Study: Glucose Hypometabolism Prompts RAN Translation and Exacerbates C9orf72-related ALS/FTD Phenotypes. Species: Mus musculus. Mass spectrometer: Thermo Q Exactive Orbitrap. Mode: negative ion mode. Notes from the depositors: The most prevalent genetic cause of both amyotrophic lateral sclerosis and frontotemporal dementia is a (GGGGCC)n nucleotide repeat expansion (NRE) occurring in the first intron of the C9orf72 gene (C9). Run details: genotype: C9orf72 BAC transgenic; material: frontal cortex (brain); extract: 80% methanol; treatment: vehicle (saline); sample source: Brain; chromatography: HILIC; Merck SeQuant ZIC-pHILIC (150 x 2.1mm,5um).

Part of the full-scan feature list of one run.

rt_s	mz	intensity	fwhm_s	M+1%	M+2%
740	330.879	5.3e4	7	-	-
740	96.839	5.2e4	17	-	-
740	308.978	3.5e4	7	-	-
740	195.321	3.4e4	11	-	-
740	152.072	3.3e4	321	-	-
741	96.995	3.2e5	9	-	-
741	96.973	2.5e5	18	7	-
741	96.945	2.4e5	9	-	-
741	134.943	2.4e5	14	-	-
741	176.928	1.9e5	11	-	-
741	198.918	1.6e5	19	-	-
741	485.102	1.4e5	14	29	-
741	496.863	1.3e5	12	-	-
741	97.974	1.1e5	15	-	-
741	96.964	1.1e5	14	-	-
741	116.987	8.9e4	15	-	-
741	176.998	8.7e4	10	-	-
741	151.061	6.3e4	326	-	-
741	96.977	5.9e4	11	-	-
741	194.966	5.7e4	11	-	-
741	522.942	5.0e4	15	-	-
741	546.888	4.3e4	14	-	-
741	194.918	4.2e4	10	-	-
741	257.176	4.1e4	9	-	-
741	117.011	4.0e4	7	-	-
741	298.069	3.9e4	11	-	-
741	117.029	2.9e4	14	-	-
743	194.873	2.0e5	14	-	-
743	117.025	1.1e5	10	-	-
743	96.975	7.7e4	13	-	-
743	96.963	6.6e4	10	-	-
743	78.956	6.5e4	10	-	-
743	176.997	6.2e4	15	-	-
743	202.072	5.7e4	15	-	-
743	150.002	4.5e4	323	-	-
743	226.012	4.4e4	14	-	-
743	254.959	3.8e4	19	-	-
743	406.034	3.7e4	11	-	-
743	168.066	3.3e4	38	-	-
744	252.018	3.3e5	14	10	-
